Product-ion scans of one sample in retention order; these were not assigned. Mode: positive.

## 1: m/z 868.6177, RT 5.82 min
**intense** 851.355 850.471 836.504 723.316
**moderate** 706.396 849.017 822.547 499.228 831.017 830.040

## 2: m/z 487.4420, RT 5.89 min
**intense** 469.047
**moderate** 451.045 470.031 466.981 398.956 452.027 468.162
**faint** 427.009 317.103 467.836

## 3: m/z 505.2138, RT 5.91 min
**intense** 487.098
**moderate** 251.974 250.996 253.007 469.047 485.075 488.097 433.013 451.050 235.048

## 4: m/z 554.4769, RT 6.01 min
**intense** 537.121 441.958 536.064
**moderate** 417.005 442.941 305.896 535.056 495.131 427.988 538.096

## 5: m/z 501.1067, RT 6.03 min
**intense** 250.986 483.157
**moderate** 482.073 440.936 481.027 439.977 232.970 465.996 250.746 484.025

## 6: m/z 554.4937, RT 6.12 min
**intense** 441.957 537.009
**moderate** 535.998 416.888 432.303 480.931 487.084 412.991 306.014 517.080

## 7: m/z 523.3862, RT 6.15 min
**intense** 505.107
**moderate** 487.070 469.084 506.073 358.945 503.121 335.043 442.882
**faint** 312.900 488.034

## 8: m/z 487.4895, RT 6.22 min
**intense** 469.097
**moderate** 470.105 467.096 329.075 450.990 422.969 452.044 439.051 330.991 417.052

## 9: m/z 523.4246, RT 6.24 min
**intense** 505.095
**moderate** 506.044 503.123 477.037 487.162 504.338 469.161 490.825 362.173 488.173

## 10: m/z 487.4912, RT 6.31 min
**intense** 469.110
**moderate** 467.098 451.067 470.082 328.987 425.067 330.990 372.922 432.942 427.086

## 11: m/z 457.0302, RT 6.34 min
**intense** 439.067 437.075
**moderate** 421.124 419.118 403.068 438.140 440.066 409.078 421.998 380.981

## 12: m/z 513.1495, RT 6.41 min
**intense** 387.013
**moderate** 495.084 493.114 387.966 403.042 494.122 316.960 477.021 423.014 496.117

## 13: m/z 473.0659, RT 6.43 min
**intense** 453.047 455.024 437.096 435.074
**moderate** 456.037 436.112 454.006 267.113 296.957 190.987

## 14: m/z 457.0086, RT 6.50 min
**intense** 439.054 421.055 437.035
**moderate** 403.030 419.040 385.100 265.054 422.032 263.045 305.063

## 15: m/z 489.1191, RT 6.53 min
**intense** 470.947
**moderate** 469.105 453.122 451.070 470.078 471.864 455.079 455.902
**faint** 450.869 472.857

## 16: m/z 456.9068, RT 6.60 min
**intense** 421.072 439.068 437.066
**moderate** 265.038 391.099 419.097 440.090 283.028 403.063 293.034

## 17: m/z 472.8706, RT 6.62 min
**intense** 455.112
**moderate** 453.065 437.106 435.089 419.102 359.100 455.989 454.098 224.980 444.927

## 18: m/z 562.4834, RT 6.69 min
**intense** 528.214 236.031 510.227 544.215 442.908
**moderate** 544.940 492.114 372.037 390.041 511.205

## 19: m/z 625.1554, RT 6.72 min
**intense** 493.090 593.036
**moderate** 605.097 591.050 606.955 494.036 547.037 606.077 491.055 393.015

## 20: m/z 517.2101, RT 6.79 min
**intense** 499.133
**moderate** 498.143 455.051 500.137 419.017 437.093 429.034 481.098
**faint** 215.007 401.045

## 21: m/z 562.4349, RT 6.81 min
**intense** 528.217 542.968 236.020
**moderate** 510.237 502.941 372.026 544.047 484.890 390.084 410.050

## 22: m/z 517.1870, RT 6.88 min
**intense** 499.137
**moderate** 497.130 498.141 500.096 455.018 291.026 280.947 437.138 439.041 455.180

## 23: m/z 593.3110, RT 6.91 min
**intense** 461.062
**moderate** 477.059 459.089 361.059 377.028 462.091 559.244 342.978 575.055 561.152

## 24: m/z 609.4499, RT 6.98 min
**intense** 477.100
**moderate** 377.031 345.015 577.169 493.049 478.080 575.187 260.960 392.980 276.980

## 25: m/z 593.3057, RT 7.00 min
**intense** 459.017 461.087 559.186
**moderate** 377.035 277.030 574.170 477.107 475.030 561.075 557.206

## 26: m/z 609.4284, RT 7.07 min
**intense** 477.064
**moderate** 478.083 575.257 376.964 577.155 493.036 345.041 392.969
**faint** 578.186 260.924

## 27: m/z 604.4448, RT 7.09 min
**intense** 572.902 570.265
**moderate** 586.272 526.071 179.008 405.112 528.935 373.087 574.270 454.974

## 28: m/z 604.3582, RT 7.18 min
**intense** 223.069 489.997 568.191 572.951 587.213 569.064 528.901 560.012 567.056 588.647

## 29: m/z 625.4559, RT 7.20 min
**intense** 493.066
**moderate** 392.983 494.074 591.227 361.003 261.000
**faint** 593.175 459.051 359.043 293.013

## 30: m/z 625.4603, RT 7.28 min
**intense** 493.057
**moderate** 393.028 593.181 494.105 591.275 292.951
**faint** 594.145 360.983 459.102 258.988

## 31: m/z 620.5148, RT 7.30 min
**intense** 586.193 585.990 234.957
**moderate** 589.227 585.724 582.197 383.023 601.141 603.117 312.929

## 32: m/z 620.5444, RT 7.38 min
**intense** 586.210
**moderate** 529.069 437.809 587.319 417.804 600.201 229.048 585.625 451.960 452.877

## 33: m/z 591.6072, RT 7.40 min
**intense** 459.029 559.150
**moderate** 557.169 460.047 475.066 258.970 359.000 477.031 287.051 375.023

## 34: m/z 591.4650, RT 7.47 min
**intense** 459.068 559.167
**moderate** 557.208 475.045 275.035 359.052 460.047 375.010 277.088 259.118

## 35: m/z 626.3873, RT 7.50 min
**intense** 493.026
**moderate** 591.191 593.153 494.080 392.961 292.989 492.039 592.178 259.011 393.944

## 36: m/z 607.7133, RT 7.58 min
**intense** 475.043
**moderate** 575.172 476.011 573.180 347.975 374.954 274.948 365.936 342.972
**faint** 441.058

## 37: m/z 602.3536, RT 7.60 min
**intense** 359.844 341.825
**moderate** 468.849 469.949 582.168 542.997 543.929 568.954 483.974 525.891

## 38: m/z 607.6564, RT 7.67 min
**intense** 475.064
**moderate** 575.185 573.186 476.077 275.012 375.058 576.159
**faint** 393.012 589.130 471.063

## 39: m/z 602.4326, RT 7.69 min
**intense** 583.270 585.220 558.999 584.048 582.083 501.012 323.911 468.861 275.000 568.998

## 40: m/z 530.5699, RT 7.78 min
**intense** 412.081 512.228 494.211
**moderate** 413.082 513.238 496.219 495.247 236.049 430.099
**faint** 497.195

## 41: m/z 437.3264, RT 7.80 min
**intense** 419.085 302.963
**moderate** 391.098 268.065 420.039 401.102 281.012 416.939 418.182 407.131

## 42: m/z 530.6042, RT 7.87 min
**intense** 512.252 412.114 494.216
**moderate** 496.247 495.210 513.170 413.116 476.163 430.140
**faint** 497.248

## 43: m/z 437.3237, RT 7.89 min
**intense** 302.980 419.097
**moderate** 268.009 418.122 420.015 417.047 401.044 407.072 391.092 273.088

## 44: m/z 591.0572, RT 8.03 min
**intense** 459.074 557.195 456.918 258.999
**moderate** 558.980 359.048 555.121 572.971 571.126 458.060

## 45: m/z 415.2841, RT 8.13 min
**intense** 119.025
**moderate** 294.960 133.005 396.953
**faint** 278.966 276.927 120.091 258.951 127.004 246.877

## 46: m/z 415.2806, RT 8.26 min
**intense** 119.039
**moderate** 294.932 133.004 397.026
**faint** 276.962 120.092 126.947 258.893 246.978 116.990

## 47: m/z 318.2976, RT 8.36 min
**intense** 300.165 282.151
**moderate** 301.184 265.122 270.206
**faint** 283.160 264.146

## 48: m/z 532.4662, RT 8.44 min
**intense** 514.268 372.078
**moderate** 496.229 498.218 515.248 497.219
**faint** 236.086 499.314 373.053 390.058

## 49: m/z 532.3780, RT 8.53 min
**intense** 514.279 372.121 496.231
**moderate** 498.233 515.249 512.233 497.248 373.089 499.269
**faint** 236.055

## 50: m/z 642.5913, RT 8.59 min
**intense** 512.225 494.226 530.243
**moderate** 496.239 372.068 412.103 513.195 236.015 514.209 554.246

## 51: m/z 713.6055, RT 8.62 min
**intense** 481.149 483.145
**moderate** 467.072 465.142 482.182 466.131 451.105 367.021 484.114 694.307

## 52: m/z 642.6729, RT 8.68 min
**intense** 512.260 494.213
**moderate** 530.230 496.239 349.084 347.985 513.234 554.299 372.085 495.237

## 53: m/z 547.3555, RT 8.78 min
**intense** 486.975 528.989
**moderate** 487.972 530.002 496.960
**faint** 497.986

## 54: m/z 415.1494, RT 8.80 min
**intense** 119.035
**moderate** 294.947 133.033 276.929
**faint** 396.937 278.989 117.053 246.945 150.984 120.050

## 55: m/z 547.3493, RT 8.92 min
**intense** 529.010 486.987
**moderate** 529.981 487.963 496.976 470.929
**faint** 501.988 497.979 502.980 428.891

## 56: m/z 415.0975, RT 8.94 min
**intense** 119.027
**moderate** 278.971 397.091 395.063 398.056 133.069 262.976 294.913 337.239 228.823

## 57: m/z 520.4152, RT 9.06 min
**intense** 183.990 502.206
**moderate** 503.197
**faint** 345.924 348.967 184.993 503.363 447.075

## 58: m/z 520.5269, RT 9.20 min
**intense** 502.179
**moderate** 183.981 475.940 503.196
**faint** 476.950 460.885 474.908 442.862 501.160

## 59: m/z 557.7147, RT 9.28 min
**intense** 521.295 539.356 516.948
**moderate** 279.119 522.306 540.343 503.334 523.249 525.162 538.155

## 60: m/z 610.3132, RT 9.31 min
**intense** 331.997
**moderate** 333.029 591.305 539.172 499.134 310.985 553.210 333.997 329.983 467.072

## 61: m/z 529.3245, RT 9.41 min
**intense** 486.970
**moderate** 487.946 470.922 442.873 457.954
**faint** 485.993 496.931 488.960 471.987 482.914

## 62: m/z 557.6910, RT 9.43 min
**intense** 521.301 539.347
**moderate** 540.234 522.346 517.017 537.998 175.039 460.081 525.173 395.207

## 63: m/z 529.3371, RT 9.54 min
**intense** 486.999
**moderate** 487.999 485.939 511.235 453.942 442.844
**faint** 488.966 512.136 365.781 429.118

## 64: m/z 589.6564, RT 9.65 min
**intense** 571.333
**moderate** 277.120 417.210 295.077 553.358 572.272 399.165 535.318 489.225 293.164

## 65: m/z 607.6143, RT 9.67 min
**intense** 589.335 277.050 295.096
**moderate** 590.364 401.125 571.312 241.092 471.167 417.226 574.293

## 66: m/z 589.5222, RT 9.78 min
**intense** 571.332 277.054
**moderate** 553.249 295.150 569.270 293.074 572.345 417.152 403.142 570.199

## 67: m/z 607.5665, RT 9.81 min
**intense** 589.304 277.104 295.093 571.399 587.139 588.255
**moderate** 308.862 433.105 478.177 590.336

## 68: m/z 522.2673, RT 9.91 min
**intense** 504.229
**moderate** 505.225 183.981

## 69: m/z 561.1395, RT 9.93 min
**intense** 516.961 525.365 543.391
**moderate** 431.240 517.986 526.364 417.201 413.209 544.399 445.277

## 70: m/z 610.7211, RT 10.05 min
**intense** 498.230 480.232
**moderate** 499.239 481.210
**faint** 236.021

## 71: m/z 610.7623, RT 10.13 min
**intense** 498.252
**moderate** 279.098 480.250 499.246 577.356 481.265
**faint** 297.069 593.325 261.127 243.141

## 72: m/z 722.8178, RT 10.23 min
**intense** 705.385
**moderate** 706.319 291.104 335.068
**faint** 661.232 353.048 264.899 617.304 247.100 334.072

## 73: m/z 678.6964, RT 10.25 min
**intense** 661.334
**moderate** 662.314 291.079
**faint** 535.109 335.014 573.214 247.168 299.008 279.019 397.149

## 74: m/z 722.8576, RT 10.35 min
**intense** 705.353
**moderate** 706.353 291.112 335.056
**faint** 617.357 579.165 352.983 264.991 702.365 247.066

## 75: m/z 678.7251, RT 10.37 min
**intense** 661.304
**moderate** 662.327 291.072
**faint** 660.898 335.042 535.143 573.254 662.003 292.102 660.220

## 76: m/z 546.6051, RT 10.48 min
**intense** 529.223
**moderate** 530.197 403.008
**faint** 335.124 291.093 404.034

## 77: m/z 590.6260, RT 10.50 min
**intense** 573.240
**moderate** 574.244 291.108
**faint** 447.043 335.072 220.967 485.164

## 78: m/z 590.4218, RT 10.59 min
**intense** 573.248
**moderate** 574.233 291.056
**faint** 447.047 292.181 571.200 334.996 476.165 543.179 403.071

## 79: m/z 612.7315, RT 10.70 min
**intense** 500.290
**moderate** 482.239 501.269 483.238
**faint** 236.049

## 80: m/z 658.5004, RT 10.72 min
**intense** 640.335 584.287
**moderate** 585.264 641.138 641.348 638.363 639.425 638.174
**faint** 610.164 566.222

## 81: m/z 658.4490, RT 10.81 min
**intense** 641.350
**moderate** 459.084 639.296 638.323 639.964 315.019 642.309
**faint** 460.066 553.395 597.278

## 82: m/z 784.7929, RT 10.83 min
**intense** 763.411 764.492
**moderate** 765.130 765.341 747.397 711.411 551.260 723.335 737.167 767.361

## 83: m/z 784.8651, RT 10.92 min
**intense** 764.439 439.054 763.391
**moderate** 766.388 454.899 443.034 765.612 765.210 737.542 683.460

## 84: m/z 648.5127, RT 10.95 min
**intense** 631.340 628.386 629.368
**moderate** 630.437 334.954 632.400 611.274 331.178 602.980 305.053

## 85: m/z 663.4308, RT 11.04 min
**intense** 551.213 607.330
**moderate** 643.398 645.325 531.223 552.234 481.079 495.093 644.431 349.085

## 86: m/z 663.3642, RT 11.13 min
**intense** 643.370 551.257 607.292
**moderate** 645.382 495.189 644.361 531.200 367.038 533.171 575.237

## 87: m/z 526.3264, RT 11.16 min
**intense** 327.048 509.234
**moderate** 328.018
**faint** 506.289 510.044 508.121 394.063 507.245 239.006

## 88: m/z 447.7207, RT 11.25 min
**intense** 335.065 319.047
**moderate** 318.071 430.108 359.044 429.072 207.000 336.035 317.056
**faint** 320.032

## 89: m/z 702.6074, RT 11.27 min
**intense** 685.388 682.667
**moderate** 683.562 503.139 684.724 686.383 407.981 504.167 684.343 315.057

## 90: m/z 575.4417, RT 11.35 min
**intense** 455.181
**moderate** 456.185 495.180
**faint** 496.181 457.153 555.330 411.143 471.169

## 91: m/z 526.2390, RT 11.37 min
**intense** 509.214
**moderate** 510.261 327.071
**faint** 394.077 393.032

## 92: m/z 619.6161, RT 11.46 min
**intense** 499.221
**moderate** 500.236 599.270
**faint** 539.236 600.295 501.220 543.169

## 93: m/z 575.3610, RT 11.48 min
**intense** 455.154
**moderate** 495.226 555.322 456.108
**faint** 335.071 556.229 556.999 278.986 557.271 411.069

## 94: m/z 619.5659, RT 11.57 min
**intense** 499.259
**moderate** 500.232 599.310 539.221 600.386
**faint** 601.249 543.153 290.985 501.152 455.162

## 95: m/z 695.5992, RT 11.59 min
**intense** 693.449
**moderate** 461.106 561.199 351.020 283.133 675.408 661.328 591.281
**faint** 521.245 463.144

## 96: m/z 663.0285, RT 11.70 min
**intense** 333.069 491.170 643.318 335.072 551.243 645.396 543.261 349.038 575.218 642.325

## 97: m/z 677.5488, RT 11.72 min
**intense** 533.152 545.239 643.349 657.307 445.120 659.341 658.345 547.195 391.076
**moderate** 401.003

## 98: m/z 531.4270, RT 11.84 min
**intense** 410.975 234.994 396.995
**moderate** 242.983 306.961 237.030 219.953 278.979 411.982 243.884

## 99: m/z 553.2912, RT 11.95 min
**intense** 419.038
**moderate** 313.162 419.989 535.099 534.399 403.045 363.001 536.502 284.844 277.074

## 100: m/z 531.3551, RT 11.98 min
**intense** 235.027 410.925 514.307 487.003 397.071
**moderate** 242.996 470.010 489.194 470.937 490.065

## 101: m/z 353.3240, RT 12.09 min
**intense** 333.022 335.048
**moderate** 310.788 289.029 251.959 173.117 214.959 192.928 322.960 251.085

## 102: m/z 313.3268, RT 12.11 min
**intense** 257.155 109.126
**moderate** 123.044 111.067 240.022 296.121 293.057 137.112 175.115 151.030

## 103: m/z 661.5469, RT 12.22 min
**intense** 643.311 641.371 489.204 573.291 533.097
**moderate** 642.342 445.062 331.081 515.211 335.106

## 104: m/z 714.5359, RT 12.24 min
**intense** 696.403 640.427
**moderate** 695.507 641.389 697.396 694.496
**faint** 402.171 433.093 697.123 313.189

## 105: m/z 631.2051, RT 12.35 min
**intense** 613.397 337.074 317.074 335.044
**moderate** 319.058 614.341 611.348 612.384 338.061 318.021

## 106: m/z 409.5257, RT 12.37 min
**intense** 267.056 284.055 285.047 391.110
**moderate** 283.026 249.031 381.084 268.025 227.045 201.046

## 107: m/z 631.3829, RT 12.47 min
**intense** 335.082 337.075 317.068 613.394
**moderate** 611.370 319.136 614.459 531.283 336.027 338.025

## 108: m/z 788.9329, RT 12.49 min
**intense** 257.066 722.502 771.455 301.069
**moderate** 425.147 493.051 603.381 770.329 389.070 220.976

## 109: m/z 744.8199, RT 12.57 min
**intense** 727.512 601.434 724.346
**moderate** 630.354 726.274 559.127 256.947 671.245 221.024 595.993

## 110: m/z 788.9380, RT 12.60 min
**intense** 722.563 724.551 768.471 769.450
**moderate** 771.427 770.422 723.529 463.102 782.481 741.368

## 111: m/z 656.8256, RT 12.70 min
**intense** 471.072 639.393
**moderate** 583.372 301.082 257.120 300.723 415.029 189.067 638.531 470.802

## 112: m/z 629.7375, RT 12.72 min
**intense** 335.063
**moderate** 317.119 611.406 336.064
**faint** 609.272 333.117 612.334 501.204 334.100 610.303

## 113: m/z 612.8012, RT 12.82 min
**intense** 299.040 335.046 301.011 337.084 256.961 427.090
**moderate** 189.060 595.279 371.035 593.419

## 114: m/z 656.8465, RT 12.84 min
**intense** 639.534
**moderate** 621.560 381.135 640.407 637.409 300.137 639.214 603.442 277.099 265.174

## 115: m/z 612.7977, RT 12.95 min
**intense** 283.105 255.085
**moderate** 593.308 317.112 335.050 299.048 301.066 337.142 594.349 595.287

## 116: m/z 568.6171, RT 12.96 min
**intense** 383.009 188.982 257.108
**moderate** 327.042 551.264 495.189 264.979 301.111 521.519 300.680

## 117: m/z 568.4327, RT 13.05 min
**intense** 387.125 341.184
**moderate** 388.090 342.200
**faint** 389.050 507.123 415.044 359.134 509.103 385.711

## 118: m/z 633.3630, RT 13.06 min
**intense** 601.217
**moderate** 337.053 602.199 335.052
**faint** 613.406 336.018 338.092 603.209 569.022 499.089

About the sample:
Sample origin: Fungi
Acquired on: amaZon X
Preparation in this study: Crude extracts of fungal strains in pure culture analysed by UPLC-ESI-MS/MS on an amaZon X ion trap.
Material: crude extract of pure fungal culture
Setting: root endosphere isolate
Method: UPLC-ESI-MS/MS, amaZon X
Data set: Metabolomics-based chemotaxonomy of root endophytic fungi - UPLC-ESI-MS/MS dataset
